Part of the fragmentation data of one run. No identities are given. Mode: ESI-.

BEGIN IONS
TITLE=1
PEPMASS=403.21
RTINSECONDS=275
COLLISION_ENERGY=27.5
118.84 5
131.04 6
142.99 7
148.93 4
160.89 7
179.09 18
196.06 2
218.07 5
223.20 100
224.12 14
242.93 2
254.41 3
271.09 2
273.28 5
279.01 3
300.98 3
315.15 2
335.02 6
342.37 5
343.20 4
356.37 2
358.17 9
359.22 3
371.05 4
373.03 2
384.31 10
385.36 16
403.04 4
END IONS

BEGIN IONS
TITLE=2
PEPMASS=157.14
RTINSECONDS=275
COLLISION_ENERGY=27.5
112.90 1
139.10 2
157.07 100
END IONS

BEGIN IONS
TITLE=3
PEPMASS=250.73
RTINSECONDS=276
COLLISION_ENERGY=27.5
101.06 8
120.98 4
143.01 62
151.90 2
159.92 4
175.06 4
178.96 21
179.81 4
187.32 3
188.98 31
193.11 7
193.81 4
203.36 9
204.26 4
205.20 16
206.09 47
206.78 100
207.98 4
209.86 5
217.90 14
219.03 3
223.19 16
231.20 2
233.10 55
234.10 2
235.24 19
236.03 2
249.15 4
END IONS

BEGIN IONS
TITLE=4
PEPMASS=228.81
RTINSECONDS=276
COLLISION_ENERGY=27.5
85.14 1
99.75 2
110.80 1
113.18 3
114.86 3
125.17 2
141.05 7
167.00 3
167.99 2
182.52 2
183.21 28
184.38 19
184.98 66
188.91 100
190.05 1
195.97 4
197.06 4
200.80 2
209.09 4
210.39 8
211.14 51
212.52 2
228.92 11
END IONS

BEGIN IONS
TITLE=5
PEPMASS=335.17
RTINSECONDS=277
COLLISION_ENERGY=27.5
96.91 1
101.00 3
147.21 3
153.02 3
187.06 21
215.16 5
247.79 1
257.23 12
259.05 3
271.27 3
272.09 10
273.22 19
275.14 39
284.07 1
289.71 2
290.49 2
291.27 4
292.18 8
294.95 100
295.97 7
299.14 2
303.25 2
306.01 2
316.07 12
317.23 39
318.09 2
320.08 2
321.32 4
END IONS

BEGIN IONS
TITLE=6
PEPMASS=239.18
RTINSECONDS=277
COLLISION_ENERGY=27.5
83.00 3
110.96 3
128.99 68
136.99 3
155.06 5
177.13 3
195.11 5
221.11 100
222.16 3
223.17 2
END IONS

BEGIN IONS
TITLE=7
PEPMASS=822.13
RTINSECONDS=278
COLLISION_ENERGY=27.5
360.15 12
366.31 32
378.04 21
380.40 13
388.21 12
409.42 12
438.26 11
557.99 38
562.43 20
610.43 11
648.08 13
649.23 11
659.41 16
682.69 14
696.20 12
701.79 14
725.41 10
733.44 13
759.25 66
760.28 15
774.67 10
777.50 34
778.31 25
791.30 100
798.79 52
801.10 23
804.41 34
806.12 14
END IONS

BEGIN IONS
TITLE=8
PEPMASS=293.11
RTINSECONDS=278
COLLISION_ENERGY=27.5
221.09 22
236.22 100
END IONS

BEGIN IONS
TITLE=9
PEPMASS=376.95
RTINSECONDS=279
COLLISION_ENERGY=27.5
293.11 4
314.99 100
358.84 9
END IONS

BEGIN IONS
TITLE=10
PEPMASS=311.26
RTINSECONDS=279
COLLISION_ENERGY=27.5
249.28 100
250.22 8
293.19 25
294.21 4
END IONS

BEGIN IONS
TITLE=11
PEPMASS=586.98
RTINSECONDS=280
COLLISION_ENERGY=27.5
192.14 4
220.87 16
236.20 42
259.95 8
291.09 70
292.14 84
293.21 100
311.09 5
333.28 7
336.38 4
345.22 6
375.20 3
383.14 7
466.31 6
469.56 6
474.64 8
499.40 5
513.02 5
524.45 5
525.11 5
530.44 5
542.53 11
543.30 22
553.45 12
568.23 38
569.41 14
571.29 4
578.01 6
END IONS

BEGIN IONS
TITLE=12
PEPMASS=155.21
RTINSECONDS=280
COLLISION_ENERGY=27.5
111.00 4
112.97 2
113.82 1
122.04 1
124.99 2
125.94 1
126.97 7
128.07 1
136.27 1
137.01 5
146.16 2
155.20 100
END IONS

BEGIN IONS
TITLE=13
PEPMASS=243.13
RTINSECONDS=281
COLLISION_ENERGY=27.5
125.05 100
169.06 24
187.09 2
END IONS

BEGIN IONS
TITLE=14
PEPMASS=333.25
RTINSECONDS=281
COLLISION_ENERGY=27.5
201.28 1
203.11 5
204.19 1
205.09 7
215.13 1
217.12 5
219.17 1
221.10 1
231.12 2
259.27 3
271.03 2
283.23 4
285.11 56
286.25 11
287.22 100
288.18 18
289.19 3
305.01 2
314.29 5
315.26 10
316.33 2
END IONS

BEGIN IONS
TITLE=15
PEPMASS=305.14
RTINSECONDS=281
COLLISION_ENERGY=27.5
249.14 4
250.10 3
251.16 3
261.06 5
262.10 1
263.15 4
277.12 100
278.14 18
305.23 2
END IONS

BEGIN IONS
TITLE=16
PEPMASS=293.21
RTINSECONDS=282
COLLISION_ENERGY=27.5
193.16 31
194.21 3
221.21 39
236.15 100
237.14 2
248.07 1
249.17 29
250.24 3
264.19 1
END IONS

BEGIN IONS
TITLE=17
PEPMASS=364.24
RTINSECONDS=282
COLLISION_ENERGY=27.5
246.08 100
247.11 10
264.04 3
290.06 11
291.22 2
320.23 91
321.23 11
346.28 2
347.33 1
END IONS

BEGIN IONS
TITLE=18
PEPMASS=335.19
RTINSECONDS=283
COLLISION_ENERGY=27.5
149.01 1
165.19 1
219.13 1
239.15 2
271.21 6
273.21 100
274.31 17
291.21 19
292.26 3
294.83 7
299.22 6
300.25 1
317.17 65
318.26 13
END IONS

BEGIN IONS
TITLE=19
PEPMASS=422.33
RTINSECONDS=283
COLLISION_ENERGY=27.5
123.85 54
150.86 5
165.97 2
202.87 23
203.95 2
215.96 2
229.14 5
231.03 2
232.10 24
232.88 2
256.03 50
257.06 9
314.10 5
316.18 100
317.21 17
365.47 2
377.01 4
378.06 7
379.07 2
390.47 2
392.23 3
393.14 2
394.14 2
403.46 3
404.39 3
405.26 7
406.09 4
407.25 4
END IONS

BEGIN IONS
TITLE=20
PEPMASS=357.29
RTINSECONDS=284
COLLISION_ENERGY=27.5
237.94 1
283.25 2
294.41 2
295.06 5
297.33 4
309.27 2
311.11 3
311.93 4
313.02 19
314.21 100
315.26 9
339.17 20
340.20 4
END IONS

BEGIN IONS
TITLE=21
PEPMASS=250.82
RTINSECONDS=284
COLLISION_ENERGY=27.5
99.38 7
112.75 3
137.10 3
137.89 5
162.15 2
178.02 2
179.02 6
180.05 3
183.06 2
186.99 2
188.87 19
193.09 3
202.07 2
203.18 4
204.06 5
205.15 10
206.10 38
206.83 100
207.61 5
216.30 4
218.13 5
219.56 2
222.32 3
223.04 5
232.42 11
233.24 19
234.21 3
235.19 6
END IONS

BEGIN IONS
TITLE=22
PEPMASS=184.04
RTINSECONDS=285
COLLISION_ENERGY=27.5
56.97 5
69.05 9
89.06 100
92.93 4
97.16 8
98.04 3
101.02 17
108.68 13
110.90 5
113.11 7
114.90 9
116.94 3
121.15 4
122.95 2
124.10 5
125.07 8
126.15 6
137.24 8
139.05 94
140.07 9
141.22 6
151.12 7
151.90 11
152.82 7
155.28 5
164.85 67
165.82 16
167.11 6
END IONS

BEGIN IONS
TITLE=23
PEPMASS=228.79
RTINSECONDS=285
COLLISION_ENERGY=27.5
98.83 3
124.41 1
127.02 1
135.12 1
138.14 2
153.04 1
155.05 1
157.04 2
167.08 4
169.05 1
175.11 1
182.25 2
183.56 3
184.21 10
184.89 60
185.85 2
188.83 100
189.93 5
196.97 1
210.14 2
211.04 14
212.89 1
229.00 2
END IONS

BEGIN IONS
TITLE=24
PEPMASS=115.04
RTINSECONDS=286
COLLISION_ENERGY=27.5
70.86 14
96.98 2
114.98 100
END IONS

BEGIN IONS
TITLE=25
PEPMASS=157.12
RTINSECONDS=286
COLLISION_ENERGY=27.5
112.20 2
113.01 4
113.89 1
128.87 2
137.97 1
139.08 6
157.05 100
END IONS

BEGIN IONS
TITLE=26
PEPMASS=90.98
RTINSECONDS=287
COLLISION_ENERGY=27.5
59.03 3
70.95 6
88.87 4
90.91 100
END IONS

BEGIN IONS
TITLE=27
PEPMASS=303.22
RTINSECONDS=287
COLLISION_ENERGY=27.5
211.05 2
217.07 1
228.14 3
231.11 100
232.12 2
258.50 2
259.21 13
END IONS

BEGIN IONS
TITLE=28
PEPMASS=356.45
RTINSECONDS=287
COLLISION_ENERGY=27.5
162.00 100
163.06 1
183.06 1
219.04 2
238.28 1
263.19 8
264.15 6
276.37 2
280.99 1
295.20 3
297.96 1
311.19 2
312.10 3
313.22 5
319.20 2
324.68 2
337.23 6
338.25 3
339.16 3
340.15 2
END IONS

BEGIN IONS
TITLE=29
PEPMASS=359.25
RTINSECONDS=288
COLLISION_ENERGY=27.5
167.05 1
176.98 1
187.01 2
189.18 1
191.17 1
203.10 7
204.14 1
217.19 4
227.29 1
229.11 2
271.28 8
272.28 2
281.26 6
295.19 1
297.21 100
298.29 19
315.19 69
316.34 13
323.23 5
340.03 1
341.23 39
342.23 8
END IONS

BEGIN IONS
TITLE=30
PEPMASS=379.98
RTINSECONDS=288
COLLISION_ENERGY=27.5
347.96 100
END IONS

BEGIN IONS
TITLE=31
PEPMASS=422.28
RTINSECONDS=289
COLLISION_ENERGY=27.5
123.95 19
150.95 3
202.97 6
231.04 2
232.04 13
233.17 1
256.03 18
257.14 4
316.15 100
317.21 13
378.24 1
392.28 2
404.20 1
405.17 2
406.20 3
407.30 2
END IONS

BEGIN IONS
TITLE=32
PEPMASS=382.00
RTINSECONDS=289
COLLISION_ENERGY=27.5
337.13 3
338.12 1
347.96 3
349.14 38
350.02 100
363.24 1
364.36 1
END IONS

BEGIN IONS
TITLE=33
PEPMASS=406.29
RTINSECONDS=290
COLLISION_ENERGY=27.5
142.88 2
225.19 10
226.29 3
243.21 2
288.19 37
289.20 8
306.33 4
332.20 30
333.19 3
343.28 1
349.13 2
361.08 4
362.28 100
363.20 17
366.69 1
373.15 2
375.51 1
387.32 5
388.23 2
389.23 1
END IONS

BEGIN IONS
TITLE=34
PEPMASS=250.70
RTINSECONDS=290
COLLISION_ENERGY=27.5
86.85 3
94.07 2
101.12 3
124.72 3
136.87 1
137.96 3
141.13 2
163.04 3
175.21 1
179.15 21
180.15 2
183.03 3
187.06 4
188.98 29
189.88 2
192.15 2
195.08 10
202.65 2
204.92 21
205.94 15
206.82 100
215.30 3
218.29 2
218.91 3
223.17 6
231.79 6
232.89 25
235.21 13
END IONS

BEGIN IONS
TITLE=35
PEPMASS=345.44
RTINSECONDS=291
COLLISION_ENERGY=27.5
253.24 1
270.19 1
271.16 5
280.48 51
281.51 100
282.44 57
283.54 7
300.44 1
301.37 2
302.29 1
313.32 3
324.41 15
325.37 32
326.37 21
327.48 3
END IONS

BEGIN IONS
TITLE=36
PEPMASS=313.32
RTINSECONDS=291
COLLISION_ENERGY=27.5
251.24 100
252.24 17
269.09 2
295.27 50
296.30 8
END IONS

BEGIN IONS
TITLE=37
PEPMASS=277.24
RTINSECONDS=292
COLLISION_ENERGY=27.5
176.11 1
180.94 1
205.09 46
206.23 6
221.10 8
233.11 100
234.14 14
END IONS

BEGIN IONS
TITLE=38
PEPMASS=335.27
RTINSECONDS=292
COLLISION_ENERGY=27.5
193.19 2
219.24 1
221.17 3
233.17 2
259.21 2
261.27 5
267.28 2
273.22 3
285.25 6
287.15 100
288.28 20
289.24 47
290.20 7
291.14 1
294.91 8
306.59 2
307.26 4
315.18 4
316.17 2
317.27 13
318.35 1
END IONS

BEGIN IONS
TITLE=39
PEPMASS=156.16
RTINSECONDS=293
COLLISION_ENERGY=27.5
70.92 1
83.00 2
85.07 3
92.00 1
96.15 2
96.78 1
99.04 9
102.92 2
111.12 57
112.09 14
112.96 22
113.86 4
114.89 13
124.89 18
125.88 1
127.01 10
127.95 15
129.06 4
137.01 35
138.40 6
139.12 15
139.87 2
141.21 3
156.09 100
END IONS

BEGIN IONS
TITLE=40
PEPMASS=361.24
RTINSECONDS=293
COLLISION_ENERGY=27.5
219.29 1
245.09 1
297.19 3
299.19 100
300.29 20
317.25 21
318.28 5
325.21 4
343.21 43
344.30 9
END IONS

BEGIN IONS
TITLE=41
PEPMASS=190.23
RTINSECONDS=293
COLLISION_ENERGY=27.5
190.11 100
END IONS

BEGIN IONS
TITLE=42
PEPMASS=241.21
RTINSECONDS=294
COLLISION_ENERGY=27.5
83.02 3
85.05 2
111.03 8
129.02 100
130.04 2
137.06 1
157.01 1
184.06 1
195.15 4
197.17 5
205.19 2
221.19 3
223.09 78
224.19 4
END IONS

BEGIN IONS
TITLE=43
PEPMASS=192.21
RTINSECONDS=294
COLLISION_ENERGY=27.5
191.19 100
192.24 21
END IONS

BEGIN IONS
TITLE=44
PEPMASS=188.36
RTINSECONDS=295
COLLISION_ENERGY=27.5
143.99 1
169.20 8
188.20 100
END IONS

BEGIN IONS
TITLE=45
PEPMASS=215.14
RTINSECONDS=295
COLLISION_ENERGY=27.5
169.12 38
170.18 4
171.12 4
179.18 5
195.12 5
197.13 100
198.21 8
END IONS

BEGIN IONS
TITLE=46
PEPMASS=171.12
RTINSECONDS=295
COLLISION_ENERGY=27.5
127.12 1
153.06 1
171.05 100
END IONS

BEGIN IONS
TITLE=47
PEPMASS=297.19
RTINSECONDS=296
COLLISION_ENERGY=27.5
97.02 2
133.02 2
151.00 100
152.06 2
179.03 3
195.06 2
222.99 2
225.04 44
226.12 2
235.29 1
241.07 3
253.25 3
265.19 1
269.08 2
279.29 2
281.16 2
END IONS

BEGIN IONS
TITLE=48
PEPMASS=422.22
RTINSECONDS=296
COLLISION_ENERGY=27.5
123.90 50
124.94 2
150.94 4
202.97 28
204.00 1
216.07 2
229.07 4
231.05 4
232.05 28
233.14 5
255.97 29
257.15 6
269.03 2
314.26 5
316.05 100
317.07 16
377.28 3
378.27 2
380.19 1
389.28 1
390.12 5
392.23 4
394.35 3
403.33 3
404.50 3
405.27 4
406.23 4
407.29 4
END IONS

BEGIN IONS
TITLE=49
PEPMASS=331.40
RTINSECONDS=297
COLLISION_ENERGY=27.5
273.08 6
287.21 2
302.11 1
313.22 100
314.32 26
331.17 6
END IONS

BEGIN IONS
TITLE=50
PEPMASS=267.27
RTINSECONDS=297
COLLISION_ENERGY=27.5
84.91 3
120.99 4
122.12 6
155.01 5
155.96 2
156.98 45
166.03 2
167.08 7
168.17 3
169.15 12
171.13 2
179.15 100
180.20 13
181.06 20
195.11 7
204.10 3
205.14 9
208.16 3
209.15 4
220.04 2
221.33 3
222.30 8
223.14 54
224.09 8
248.14 8
249.14 85
250.08 6
267.25 2
END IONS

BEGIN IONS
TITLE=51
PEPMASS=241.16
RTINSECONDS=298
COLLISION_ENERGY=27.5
110.96 10
112.01 4
113.08 19
127.02 100
127.92 7
128.96 9
167.04 9
177.17 11
181.19 5
181.90 4
183.08 5
184.28 25
185.02 5
185.65 5
191.13 4
195.06 10
196.08 10
197.10 27
198.18 4
208.88 8
211.99 6
219.21 6
221.19 5
222.46 7
223.08 62
224.11 14
224.91 8
241.22 4
END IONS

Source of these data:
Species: Rattus norvegicus
Mass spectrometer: Thermo Q Exactive Orbitrap
Material: brain tissue
Method: negative mode, reversed phase C18-PFP
This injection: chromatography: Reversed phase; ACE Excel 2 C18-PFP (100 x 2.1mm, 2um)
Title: Cocaine administration and withdrawal
